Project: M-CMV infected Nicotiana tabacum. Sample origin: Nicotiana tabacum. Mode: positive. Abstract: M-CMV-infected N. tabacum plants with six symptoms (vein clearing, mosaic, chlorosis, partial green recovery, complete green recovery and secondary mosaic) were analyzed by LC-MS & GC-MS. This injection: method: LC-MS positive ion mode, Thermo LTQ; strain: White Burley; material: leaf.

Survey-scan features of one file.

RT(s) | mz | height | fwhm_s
294 | 800.7 | 2.5e4 | 8
294 | 798.9 | 2.0e4 | 2
294 | 991.8 | 3.3e4 | 3
294 | 524.6 | 3.1e4 | 4
294 | 586.4 | 2.6e4 | 9
294 | 581.7 | 2.3e4 | 5
294 | 595.7 | 2.1e4 | 9
295 | 731.6 | 6.4e4 | 3
295 | 244.3 | 6.0e4 | 2
295 | 371.5 | 4.4e4 | 1
295 | 768.0 | 4.1e4 | 3
295 | 547.1 | 3.7e4 | 4
295 | 500.2 | 3.1e4 | 4
295 | 856.6 | 2.9e4 | 5
295 | 655.3 | 2.4e4 | 2
295 | 546.6 | 2.4e4 | 4
295 | 875.7 | 2.2e4 | 5
295 | 545.7 | 2.2e4 | 4
295 | 520.1 | 2.1e4 | 2
295 | 494.2 | 2.1e4 | 5
295 | 672.5 | 2.1e4 | 4
295 | 580.5 | 2.0e4 | 11
295 | 314.3 | 8.4e4 | 1
295 | 343.2 | 6.2e4 | 5
295 | 326.4 | 4.7e4 | 2
295 | 523.5 | 4.3e4 | 4
295 | 337.6 | 3.1e4 | 3
295 | 669.9 | 2.9e4 | 6
295 | 518.5 | 2.6e4 | 2
295 | 270.3 | 2.3e4 | 4
295 | 557.6 | 2.0e4 | 3
295 | 223.2 | 5.0e4 | 2
295 | 505.5 | 4.9e4 | 3
295 | 900.5 | 2.7e4 | 3
295 | 583.5 | 2.2e4 | 3
295 | 636.8 | 2.2e4 | 7
296 | 986.9 | 5.9e4 | 4
296 | 828.6 | 5.7e4 | 2
296 | 506.6 | 4.2e4 | 3
296 | 524.2 | 3.6e4 | 8
296 | 724.3 | 2.3e4 | 5
296 | 845.7 | 2.2e4 | 4
296 | 861.8 | 2.2e4 | 3
296 | 730.5 | 2.1e4 | 6
296 | 529.6 | 6.6e4 | 4
296 | 763.0 | 4.7e4 | 4
296 | 862.7 | 4.6e4 | 4
296 | 879.9 | 3.7e4 | 2
296 | 358.2 | 3.1e4 | 9
296 | 717.6 | 2.9e4 | 2
296 | 703.4 | 2.4e4 | 3
296 | 374.3 | 2.3e4 | 10
296 | 697.4 | 2.1e4 | 4
297 | 244.3 | 6.9e4 | 2
297 | 464.1 | 5.9e4 | 2
297 | 469.4 | 4.0e4 | 2
297 | 762.5 | 3.3e4 | 7
297 | 858.6 | 3.1e4 | 4
297 | 602.4 | 2.7e4 | 2
297 | 722.7 | 2.6e4 | 3
297 | 642.6 | 2.6e4 | 4
297 | 417.3 | 2.4e4 | 4
297 | 895.3 | 2.0e4 | 2
297 | 313.3 | 9.7e4 | 2
297 | 409.3 | 9.6e4 | 2
297 | 678.3 | 9.6e4 | 3
297 | 676.6 | 7.7e4 | 3
297 | 660.6 | 7.4e4 | 3
297 | 227.3 | 6.6e4 | 3
297 | 295.4 | 6.5e4 | 2
297 | 738.9 | 5.6e4 | 2
297 | 737.5 | 4.2e4 | 8
297 | 706.5 | 4.2e4 | 2
297 | 680.5 | 3.7e4 | 4
297 | 727.4 | 3.6e4 | 6
297 | 741.5 | 3.4e4 | 4
297 | 699.7 | 3.2e4 | 4
297 | 798.7 | 2.6e4 | 3
297 | 662.7 | 2.4e4 | 8
297 | 689.5 | 2.4e4 | 4
297 | 795.2 | 2.3e4 | 3
297 | 641.5 | 2.1e4 | 4
297 | 831.7 | 2.1e4 | 9
297 | 607.5 | 2.1e4 | 5
297 | 953.6 | 2.0e4 | 2
297 | 677.2 | 1.0e5 | 3
297 | 739.5 | 9.8e4 | 2
297 | 372.2 | 7.3e4 | 5
297 | 242.1 | 6.5e4 | 2
297 | 734.5 | 6.3e4 | 2
297 | 690.8 | 5.2e4 | 2
297 | 375.4 | 4.8e4 | 3
297 | 705.5 | 4.7e4 | 2
297 | 733.8 | 4.5e4 | 5
297 | 364.3 | 4.0e4 | 6
297 | 732.6 | 4.0e4 | 2
297 | 738.5 | 3.3e4 | 6
297 | 730.8 | 3.2e4 | 2
297 | 725.4 | 3.1e4 | 6
297 | 674.0 | 3.1e4 | 6
297 | 612.0 | 3.1e4 | 2
297 | 699.0 | 3.1e4 | 3
297 | 555.4 | 2.9e4 | 1
297 | 247.2 | 2.8e4 | 3
297 | 746.8 | 2.8e4 | 2
297 | 370.3 | 2.7e4 | 11
297 | 681.3 | 2.6e4 | 4
297 | 686.4 | 2.6e4 | 5
297 | 369.4 | 2.4e4 | 10
297 | 643.5 | 2.3e4 | 4
297 | 324.2 | 2.2e4 | 4
297 | 692.9 | 2.2e4 | 3
297 | 657.5 | 2.2e4 | 8
297 | 129.1 | 2.0e4 | 6
298 | 351.4 | 5.3e4 | 4
298 | 708.3 | 4.5e4 | 3
298 | 791.5 | 4.2e4 | 16
298 | 747.4 | 2.5e4 | 3
298 | 617.8 | 2.5e4 | 6
298 | 655.6 | 2.2e4 | 6
298 | 713.6 | 5.3e4 | 2
298 | 588.3 | 4.8e4 | 4
298 | 702.6 | 2.7e4 | 2
298 | 736.7 | 2.5e4 | 4
298 | 648.0 | 2.4e4 | 4
298 | 666.2 | 2.4e4 | 4
299 | 854.4 | 2.6e4 | 7
299 | 248.3 | 2.4e4 | 3
299 | 645.3 | 2.1e4 | 4
299 | 747.8 | 2.0e4 | 6
299 | 158.1 | 8.0e4 | 2
299 | 564.2 | 7.2e4 | 3
299 | 390.6 | 4.6e4 | 3
299 | 298.4 | 4.0e4 | 4
299 | 337.4 | 3.9e4 | 4
299 | 942.8 | 3.1e4 | 4
299 | 92.3 | 3.0e4 | 8
299 | 601.5 | 2.2e4 | 13
300 | 507.5 | 1.1e5 | 2
300 | 569.5 | 1.0e5 | 5
300 | 300.4 | 9.4e4 | 3
300 | 402.2 | 3.5e4 | 2
300 | 947.7 | 3.1e4 | 3
300 | 501.4 | 3.1e4 | 5
300 | 888.8 | 2.9e4 | 7
300 | 645.7 | 2.7e4 | 6
300 | 857.7 | 2.4e4 | 8
300 | 258.4 | 5.6e4 | 1
300 | 800.7 | 4.2e4 | 5
300 | 668.7 | 3.3e4 | 3
300 | 232.2 | 2.5e4 | 8
300 | 622.6 | 2.4e4 | 3
300 | 673.4 | 2.2e4 | 5
300 | 784.7 | 1.0e5 | 2
300 | 183.1 | 8.1e4 | 2
300 | 324.2 | 8.0e4 | 2
300 | 485.4 | 5.6e4 | 2
300 | 519.4 | 5.5e4 | 3
300 | 903.8 | 5.5e4 | 3
300 | 818.6 | 5.4e4 | 2
300 | 954.2 | 4.9e4 | 4
300 | 617.5 | 4.1e4 | 5
300 | 876.2 | 3.9e4 | 2
300 | 323.3 | 3.6e4 | 4
300 | 612.3 | 3.6e4 | 3
300 | 423.4 | 3.3e4 | 4
300 | 352.3 | 3.2e4 | 7
300 | 789.7 | 2.8e4 | 9
300 | 793.6 | 2.5e4 | 4
300 | 463.5 | 2.3e4 | 4
300 | 670.9 | 2.3e4 | 7
300 | 776.8 | 2.2e4 | 8
300 | 909.0 | 2.2e4 | 3
300 | 989.8 | 2.2e4 | 4
300 | 905.4 | 2.1e4 | 2
300 | 696.4 | 2.1e4 | 7
300 | 726.6 | 2.1e4 | 5
300 | 379.4 | 2.0e4 | 14
301 | 322.2 | 9.6e4 | 3
301 | 484.6 | 5.6e4 | 2
301 | 986.7 | 5.1e4 | 2
301 | 866.8 | 4.0e4 | 4
301 | 299.5 | 3.7e4 | 3
301 | 480.3 | 2.9e4 | 5
301 | 306.3 | 2.7e4 | 12
301 | 703.3 | 2.5e4 | 3
301 | 948.7 | 2.4e4 | 3
301 | 566.6 | 2.4e4 | 3
301 | 885.7 | 2.4e4 | 12
301 | 627.7 | 2.4e4 | 5
301 | 658.6 | 2.4e4 | 3
301 | 424.5 | 2.3e4 | 4
301 | 796.7 | 2.3e4 | 11
301 | 582.6 | 2.1e4 | 6
301 | 361.4 | 9.9e4 | 4
301 | 291.3 | 9.7e4 | 2
301 | 331.4 | 9.4e4 | 4
301 | 999.1 | 2.5e4 | 5
301 | 756.5 | 2.5e4 | 9
301 | 931.9 | 2.5e4 | 6
302 | 244.2 | 5.9e4 | 2
302 | 266.2 | 5.2e4 | 2
302 | 307.3 | 4.1e4 | 8
302 | 271.3 | 3.4e4 | 3
302 | 94.2 | 3.1e4 | 7
302 | 600.6 | 2.6e4 | 7
302 | 290.5 | 2.5e4 | 3
302 | 237.2 | 2.3e4 | 11
302 | 735.0 | 2.1e4 | 3
302 | 340.2 | 9.8e4 | 3
302 | 326.0 | 8.9e4 | 2
302 | 385.2 | 5.6e4 | 3
302 | 786.7 | 4.9e4 | 3
302 | 664.0 | 3.8e4 | 3
302 | 834.7 | 3.3e4 | 5
302 | 661.7 | 3.2e4 | 4
302 | 764.5 | 2.9e4 | 5
302 | 802.7 | 2.9e4 | 13
302 | 618.6 | 2.7e4 | 9
302 | 672.3 | 2.7e4 | 6
302 | 938.9 | 2.6e4 | 7
302 | 674.3 | 2.6e4 | 3
302 | 772.6 | 2.2e4 | 3
302 | 775.7 | 2.2e4 | 5
303 | 408.4 | 8.7e4 | 2
303 | 384.5 | 6.7e4 | 2
303 | 547.3 | 6.2e4 | 2
303 | 272.4 | 6.1e4 | 3
303 | 319.4 | 5.3e4 | 2
303 | 824.8 | 5.1e4 | 3
303 | 729.0 | 3.5e4 | 5
303 | 801.7 | 3.0e4 | 6
303 | 721.7 | 2.9e4 | 10
303 | 873.8 | 2.9e4 | 7
303 | 621.4 | 2.9e4 | 12
303 | 760.5 | 2.8e4 | 4
303 | 701.0 | 2.6e4 | 7
303 | 844.0 | 2.6e4 | 3
303 | 936.7 | 2.6e4 | 6
303 | 916.1 | 2.5e4 | 5
303 | 655.2 | 2.5e4 | 4
303 | 758.4 | 2.5e4 | 3
303 | 820.5 | 2.4e4 | 2
303 | 810.0 | 2.3e4 | 4
303 | 573.5 | 2.2e4 | 4
303 | 360.4 | 4.1e4 | 4
303 | 816.7 | 4.0e4 | 3
303 | 549.6 | 3.3e4 | 3
303 | 806.9 | 2.9e4 | 2
303 | 892.8 | 2.9e4 | 7
303 | 930.9 | 2.6e4 | 4
303 | 704.3 | 2.6e4 | 5
303 | 585.6 | 2.4e4 | 7
303 | 465.3 | 2.4e4 | 5
303 | 711.5 | 2.2e4 | 5
303 | 990.8 | 1.2e5 | 4
303 | 401.6 | 1.0e5 | 4
303 | 240.2 | 7.1e4 | 2
303 | 791.2 | 5.9e4 | 2
303 | 792.9 | 4.3e4 | 6
303 | 849.9 | 3.7e4 | 3
303 | 475.1 | 3.4e4 | 2
303 | 860.8 | 3.2e4 | 7
303 | 684.6 | 2.8e4 | 5
303 | 630.6 | 2.6e4 | 3
303 | 929.7 | 2.4e4 | 10
304 | 374.5 | 9.6e4 | 2
304 | 844.7 | 8.2e4 | 2
304 | 643.5 | 5.5e4 | 3
304 | 878.7 | 5.4e4 | 2
304 | 956.6 | 4.7e4 | 2
304 | 768.7 | 4.6e4 | 5
304 | 994.2 | 4.4e4 | 4
304 | 862.7 | 4.2e4 | 4
304 | 811.9 | 3.9e4 | 3
304 | 669.4 | 3.4e4 | 9
304 | 869.8 | 3.3e4 | 4
304 | 868.8 | 3.2e4 | 7
304 | 864.6 | 3.1e4 | 9
304 | 942.6 | 3.0e4 | 5
304 | 836.7 | 2.9e4 | 2
304 | 872.9 | 2.9e4 | 5
304 | 901.9 | 2.9e4 | 5
304 | 944.5 | 2.7e4 | 4
304 | 906.8 | 2.5e4 | 9
304 | 610.3 | 2.3e4 | 7
304 | 421.5 | 2.2e4 | 5
304 | 166.1 | 2.1e4 | 16
304 | 991.6 | 6.1e4 | 5
304 | 616.9 | 5.8e4 | 2
304 | 293.2 | 5.3e4 | 2
304 | 298.3 | 3.7e4 | 2
304 | 927.8 | 3.4e4 | 2
304 | 924.9 | 3.3e4 | 7
304 | 686.4 | 3.1e4 | 9
304 | 890.8 | 2.9e4 | 7
304 | 281.3 | 2.8e4 | 2
304 | 835.6 | 2.8e4 | 5
304 | 859.7 | 2.7e4 | 4
304 | 960.7 | 2.4e4 | 5
304 | 897.0 | 2.2e4 | 2
305 | 302.3 | 8.8e4 | 2
305 | 989.5 | 4.9e4 | 4
305 | 876.5 | 4.8e4 | 3
305 | 908.0 | 4.6e4 | 5
305 | 357.6 | 4.6e4 | 4
305 | 282.3 | 4.3e4 | 3
305 | 360.3 | 4.2e4 | 7
305 | 788.6 | 3.9e4 | 7
305 | 636.5 | 3.5e4 | 3
305 | 365.4 | 3.3e4 | 8
305 | 766.3 | 3.3e4 | 11
305 | 944.9 | 3.2e4 | 4
305 | 501.8 | 2.9e4 | 3
305 | 625.2 | 2.4e4 | 6
305 | 826.6 | 2.3e4 | 7
305 | 483.5 | 2.1e4 | 5
305 | 312.2 | 8.0e4 | 2
305 | 297.3 | 5.0e4 | 2
305 | 603.4 | 3.8e4 | 2
305 | 794.6 | 3.7e4 | 3
305 | 952.0 | 2.8e4 | 5
305 | 699.5 | 2.8e4 | 3
305 | 397.3 | 2.5e4 | 2
305 | 872.0 | 2.3e4 | 3
305 | 763.6 | 2.2e4 | 3
305 | 551.5 | 1.2e5 | 2
305 | 952.8 | 1.1e5 | 2
305 | 371.4 | 7.0e4 | 2
305 | 546.3 | 7.0e4 | 2
305 | 968.7 | 4.8e4 | 3
305 | 984.8 | 4.3e4 | 2
305 | 687.5 | 3.8e4 | 1
305 | 905.9 | 3.2e4 | 4
305 | 962.9 | 3.1e4 | 7
305 | 940.7 | 2.9e4 | 5
305 | 832.6 | 2.4e4 | 5
305 | 894.6 | 2.1e4 | 5
306 | 659.4 | 1.0e5 | 2
306 | 986.7 | 9.7e4 | 2
306 | 359.4 | 9.6e4 | 3
306 | 911.8 | 7.0e4 | 2
306 | 381.4 | 6.6e4 | 2
306 | 674.8 | 6.5e4 | 2
306 | 957.8 | 6.4e4 | 2
306 | 879.7 | 6.0e4 | 5
306 | 322.2 | 5.6e4 | 3
306 | 877.9 | 5.5e4 | 3
306 | 326.6 | 5.3e4 | 1
306 | 982.8 | 4.9e4 | 4
306 | 782.9 | 3.9e4 | 2
306 | 654.6 | 3.6e4 | 9
306 | 978.7 | 3.4e4 | 7
306 | 490.4 | 3.2e4 | 11
306 | 583.6 | 3.2e4 | 4
306 | 806.3 | 3.1e4 | 4
306 | 670.3 | 3.1e4 | 4
306 | 655.5 | 3.1e4 | 4
306 | 904.7 | 2.9e4 | 10
306 | 725.7 | 2.9e4 | 5
306 | 709.1 | 2.8e4 | 5
306 | 299.4 | 2.8e4 | 4
306 | 414.4 | 2.6e4 | 5
306 | 520.5 | 2.3e4 | 6
306 | 956.1 | 2.1e4 | 8
306 | 470.5 | 8.5e4 | 1
306 | 320.2 | 4.5e4 | 2
306 | 471.5 | 4.4e4 | 3
306 | 376.4 | 3.6e4 | 2
306 | 567.6 | 2.9e4 | 8
306 | 637.9 | 2.7e4 | 7
306 | 910.7 | 2.7e4 | 10
306 | 820.0 | 2.5e4 | 5
306 | 827.7 | 2.5e4 | 7
306 | 934.8 | 2.4e4 | 3
307 | 790.5 | 7.9e4 | 21
307 | 731.6 | 4.5e4 | 3
307 | 504.2 | 3.5e4 | 6
307 | 930.4 | 3.0e4 | 5
307 | 822.6 | 3.0e4 | 4
307 | 726.5 | 2.9e4 | 4
307 | 685.6 | 2.7e4 | 11
307 | 648.0 | 2.7e4 | 4
307 | 493.5 | 2.5e4 | 9
307 | 394.5 | 2.4e4 | 4
307 | 867.9 | 2.2e4 | 4
307 | 515.6 | 2.1e4 | 7
307 | 749.6 | 2.0e4 | 2
307 | 765.5 | 2.0e4 | 13
307 | 668.2 | 8.0e4 | 2
307 | 701.5 | 4.9e4 | 4
307 | 708.4 | 4.4e4 | 4
307 | 609.6 | 4.2e4 | 2
307 | 254.2 | 4.0e4 | 2
307 | 797.8 | 3.9e4 | 3
307 | 651.5 | 3.9e4 | 8
307 | 733.6 | 3.6e4 | 3
307 | 728.6 | 3.3e4 | 2
307 | 696.5 | 3.0e4 | 2
307 | 719.6 | 2.6e4 | 4
